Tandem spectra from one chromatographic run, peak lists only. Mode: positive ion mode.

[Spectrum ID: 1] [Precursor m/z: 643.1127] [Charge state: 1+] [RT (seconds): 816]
Peak: 72.937 / 0.023
Peak: 90.977 / 0.112
Peak: 158.964 / 0.032
Peak: 352.254 / 0.033
Peak: 371.163 / 1.000
Peak: 371.218 / 0.032
Peak: 409.319 / 0.028
Peak: 412.187 / 0.033
Peak: 439.150 / 0.109

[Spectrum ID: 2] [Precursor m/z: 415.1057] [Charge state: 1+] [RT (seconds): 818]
Peak: 74.097 / 0.113
Peak: 80.106 / 0.045
Peak: 80.948 / 0.286
Peak: 82.945 / 0.123
Peak: 90.977 / 0.081
Peak: 110.985 / 0.050
Peak: 220.022 / 0.085
Peak: 220.048 / 0.192
Peak: 330.671 / 0.052
Peak: 357.147 / 1.000

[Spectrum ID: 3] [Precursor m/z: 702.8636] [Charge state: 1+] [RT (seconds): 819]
Peak: 65.912 / 0.031
Peak: 82.945 / 0.033
Peak: 89.060 / 0.039
Peak: 90.977 / 0.628
Peak: 158.964 / 0.548
Peak: 218.088 / 0.246
Peak: 226.951 / 1.000
Peak: 303.315 / 0.046
Peak: 303.351 / 0.034
Peak: 357.147 / 0.054
Peak: 371.162 / 0.156
Peak: 373.168 / 0.042
Peak: 465.975 / 0.035
Peak: 550.403 / 0.039
Peak: 593.548 / 0.038

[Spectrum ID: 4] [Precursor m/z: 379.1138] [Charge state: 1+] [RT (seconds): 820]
Peak: 90.977 / 0.054
Peak: 142.939 / 0.642
Peak: 218.044 / 0.088
Peak: 218.070 / 0.120
Peak: 303.314 / 0.041
Peak: 311.126 / 1.000
Peak: 311.167 / 0.044
Peak: 352.152 / 0.053

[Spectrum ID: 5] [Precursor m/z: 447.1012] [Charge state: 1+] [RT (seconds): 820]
Peak: 90.977 / 0.091
Peak: 142.938 / 0.329
Peak: 192.153 / 0.040
Peak: 303.322 / 0.063
Peak: 311.126 / 1.000

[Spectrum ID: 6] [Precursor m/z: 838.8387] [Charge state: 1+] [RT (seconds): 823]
Peak: 90.977 / 0.520
Peak: 129.988 / 0.064
Peak: 158.964 / 0.502
Peak: 226.951 / 1.000
Peak: 362.926 / 0.169
Peak: 371.161 / 0.199
Peak: 383.941 / 0.067
Peak: 574.432 / 0.065

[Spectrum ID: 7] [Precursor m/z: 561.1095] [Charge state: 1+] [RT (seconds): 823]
Peak: 182.225 / 0.049
Peak: 357.147 / 1.000
Peak: 425.134 / 0.109

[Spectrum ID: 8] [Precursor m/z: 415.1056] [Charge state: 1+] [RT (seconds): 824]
Peak: 74.097 / 0.068
Peak: 80.948 / 0.211
Peak: 82.945 / 0.155
Peak: 90.977 / 0.074
Peak: 91.058 / 0.066
Peak: 303.335 / 0.161
Peak: 357.147 / 1.000
Peak: 363.331 / 0.055
Peak: 398.174 / 0.054

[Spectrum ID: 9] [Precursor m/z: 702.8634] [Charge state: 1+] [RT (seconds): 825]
Peak: 90.977 / 0.794
Peak: 100.980 / 0.031
Peak: 129.987 / 0.040
Peak: 156.175 / 0.037
Peak: 158.964 / 0.688
Peak: 218.075 / 0.067
Peak: 218.100 / 0.179
Peak: 226.951 / 1.000
Peak: 327.964 / 0.033
Peak: 349.868 / 0.032
Peak: 371.163 / 0.222
Peak: 409.684 / 0.040

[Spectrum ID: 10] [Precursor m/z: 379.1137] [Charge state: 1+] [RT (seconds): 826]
Peak: 90.977 / 0.065
Peak: 106.951 / 0.071
Peak: 127.839 / 0.051
Peak: 142.938 / 0.526
Peak: 168.190 / 0.055
Peak: 204.795 / 0.046
Peak: 220.229 / 0.132
Peak: 311.126 / 1.000

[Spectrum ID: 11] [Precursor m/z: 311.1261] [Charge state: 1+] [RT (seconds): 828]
Peak: 87.959 / 0.021
Peak: 142.939 / 1.000
Peak: 169.160 / 0.021
Peak: 212.102 / 0.025
Peak: 217.866 / 0.142
Peak: 303.337 / 0.027
Peak: 311.126 / 0.466

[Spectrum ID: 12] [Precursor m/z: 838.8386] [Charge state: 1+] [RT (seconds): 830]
Peak: 90.977 / 0.443
Peak: 129.987 / 0.059
Peak: 158.951 / 0.071
Peak: 158.964 / 0.526
Peak: 226.928 / 0.069
Peak: 226.952 / 1.000
Peak: 294.943 / 0.068
Peak: 362.926 / 0.165
Peak: 365.735 / 0.064
Peak: 371.164 / 0.166
Peak: 430.910 / 0.076
Peak: 525.417 / 0.067
Peak: 682.586 / 0.059
Peak: 801.895 / 0.065

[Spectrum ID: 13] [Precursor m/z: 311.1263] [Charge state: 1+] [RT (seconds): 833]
Peak: 57.070 / 0.030
Peak: 73.980 / 0.028
Peak: 142.939 / 1.000
Peak: 217.828 / 0.171
Peak: 217.854 / 0.067
Peak: 303.323 / 0.058
Peak: 311.125 / 0.493

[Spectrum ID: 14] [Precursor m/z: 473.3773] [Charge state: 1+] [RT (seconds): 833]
Peak: 57.071 / 0.085
Peak: 74.097 / 1.000
Peak: 79.959 / 0.032
Peak: 80.948 / 0.078
Peak: 89.908 / 0.037
Peak: 100.855 / 0.034
Peak: 217.869 / 0.272
Peak: 355.150 / 0.043
Peak: 357.147 / 0.097
Peak: 394.985 / 0.035
Peak: 402.068 / 0.031

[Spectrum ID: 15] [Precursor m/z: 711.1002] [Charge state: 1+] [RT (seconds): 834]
Peak: 90.977 / 0.080
Peak: 303.331 / 0.038
Peak: 371.163 / 1.000
Peak: 439.149 / 0.271
Peak: 571.673 / 0.031

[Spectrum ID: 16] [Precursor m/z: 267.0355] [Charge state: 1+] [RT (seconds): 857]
Peak: 51.941 / 0.285
Peak: 60.981 / 0.158
Peak: 62.062 / 0.193
Peak: 67.935 / 0.482
Peak: 73.048 / 1.000
Peak: 91.058 / 0.798
Peak: 159.968 / 0.205
Peak: 178.191 / 0.192
Peak: 203.881 / 0.644
Peak: 219.876 / 0.630
Peak: 221.892 / 0.208
Peak: 223.768 / 0.191
Peak: 229.001 / 0.538
Peak: 261.886 / 0.383
Peak: 265.018 / 0.188
Peak: 267.033 / 0.367

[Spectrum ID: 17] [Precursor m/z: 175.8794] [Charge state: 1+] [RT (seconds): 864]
Peak: 57.071 / 0.058
Peak: 63.944 / 0.026
Peak: 82.053 / 0.193
Peak: 84.992 / 0.025
Peak: 89.964 / 0.043
Peak: 92.900 / 0.039
Peak: 93.901 / 0.042
Peak: 94.053 / 0.032
Peak: 94.065 / 0.042
Peak: 95.061 / 0.089
Peak: 108.068 / 0.043
Peak: 120.056 / 0.037
Peak: 120.966 / 0.030
Peak: 131.000 / 0.210
Peak: 134.071 / 0.056
Peak: 134.853 / 1.000
Peak: 134.928 / 0.041
Peak: 135.067 / 0.031
Peak: 135.079 / 0.099
Peak: 136.074 / 0.038
Peak: 147.969 / 0.036
Peak: 149.010 / 0.143
Peak: 151.937 / 0.049
Peak: 152.863 / 0.115
Peak: 152.939 / 0.123
Peak: 161.081 / 0.029
Peak: 170.950 / 0.028
Peak: 175.879 / 0.106

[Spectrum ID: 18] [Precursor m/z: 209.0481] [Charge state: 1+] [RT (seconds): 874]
Peak: 67.935 / 0.094
Peak: 68.050 / 0.098
Peak: 113.963 / 0.078
Peak: 117.960 / 0.217
Peak: 125.082 / 0.137
Peak: 135.971 / 0.073
Peak: 155.975 / 0.150
Peak: 192.982 / 0.107
Peak: 193.017 / 0.096
Peak: 203.938 / 0.269
Peak: 207.033 / 0.233
Peak: 209.048 / 1.000

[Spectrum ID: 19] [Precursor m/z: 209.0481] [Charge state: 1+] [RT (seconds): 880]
Peak: 67.935 / 0.134
Peak: 89.900 / 0.115
Peak: 113.964 / 0.134
Peak: 117.960 / 0.337
Peak: 155.975 / 0.291
Peak: 159.815 / 0.131
Peak: 167.056 / 0.144
Peak: 192.982 / 0.150
Peak: 193.017 / 0.149
Peak: 194.997 / 0.195
Peak: 203.938 / 0.336
Peak: 207.033 / 0.347
Peak: 209.047 / 1.000

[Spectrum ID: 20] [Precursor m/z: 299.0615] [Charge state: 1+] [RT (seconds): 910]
Peak: 55.952 / 0.149
Peak: 73.047 / 0.149
Peak: 91.058 / 0.136
Peak: 144.846 / 0.131
Peak: 188.136 / 0.156
Peak: 210.814 / 0.137
Peak: 219.911 / 0.490
Peak: 240.142 / 0.125
Peak: 268.995 / 0.183
Peak: 285.027 / 0.946
Peak: 288.121 / 0.154
Peak: 288.230 / 0.126
Peak: 299.062 / 1.000

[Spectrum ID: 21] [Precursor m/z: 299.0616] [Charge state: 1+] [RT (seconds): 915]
Peak: 73.048 / 0.205
Peak: 91.058 / 0.228
Peak: 150.963 / 0.166
Peak: 218.151 / 0.990
Peak: 240.758 / 0.141
Peak: 268.996 / 0.368
Peak: 283.030 / 0.211
Peak: 285.028 / 1.000
Peak: 299.062 / 0.840

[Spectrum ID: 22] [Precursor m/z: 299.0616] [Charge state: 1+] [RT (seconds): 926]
Peak: 73.047 / 0.316
Peak: 91.058 / 0.140
Peak: 219.906 / 0.681
Peak: 250.199 / 0.146
Peak: 268.996 / 0.359
Peak: 285.028 / 0.795
Peak: 299.061 / 1.000

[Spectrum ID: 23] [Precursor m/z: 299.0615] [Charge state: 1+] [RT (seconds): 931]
Peak: 56.960 / 0.131
Peak: 69.034 / 0.145
Peak: 91.058 / 0.309
Peak: 268.996 / 0.320
Peak: 285.027 / 1.000
Peak: 299.062 / 0.722

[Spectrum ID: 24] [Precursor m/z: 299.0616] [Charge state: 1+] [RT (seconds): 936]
Peak: 73.048 / 0.269
Peak: 91.058 / 0.214
Peak: 222.915 / 0.354
Peak: 268.997 / 0.320
Peak: 285.029 / 1.000
Peak: 299.062 / 0.972

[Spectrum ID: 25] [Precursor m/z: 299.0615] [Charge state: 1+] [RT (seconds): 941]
Peak: 73.047 / 0.220
Peak: 95.975 / 0.165
Peak: 220.198 / 0.284
Peak: 220.223 / 0.393
Peak: 268.996 / 0.222
Peak: 285.029 / 0.911
Peak: 295.767 / 0.199
Peak: 299.062 / 1.000

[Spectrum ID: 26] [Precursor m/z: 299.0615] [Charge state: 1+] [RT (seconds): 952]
Peak: 73.047 / 0.213
Peak: 83.897 / 0.166
Peak: 84.899 / 0.191
Peak: 91.058 / 0.173
Peak: 109.107 / 0.156
Peak: 223.990 / 0.275
Peak: 268.997 / 0.364
Peak: 283.029 / 0.190
Peak: 285.029 / 1.000
Peak: 299.061 / 0.868

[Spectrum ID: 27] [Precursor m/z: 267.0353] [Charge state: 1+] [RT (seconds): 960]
Peak: 73.047 / 0.733
Peak: 84.963 / 0.091
Peak: 91.058 / 1.000
Peak: 227.023 / 0.122
Peak: 229.001 / 0.335
Peak: 251.004 / 0.078
Peak: 252.984 / 0.246
Peak: 265.019 / 0.204
Peak: 267.033 / 0.164

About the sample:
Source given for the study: environmental samples
Mass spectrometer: Q Exactive
Run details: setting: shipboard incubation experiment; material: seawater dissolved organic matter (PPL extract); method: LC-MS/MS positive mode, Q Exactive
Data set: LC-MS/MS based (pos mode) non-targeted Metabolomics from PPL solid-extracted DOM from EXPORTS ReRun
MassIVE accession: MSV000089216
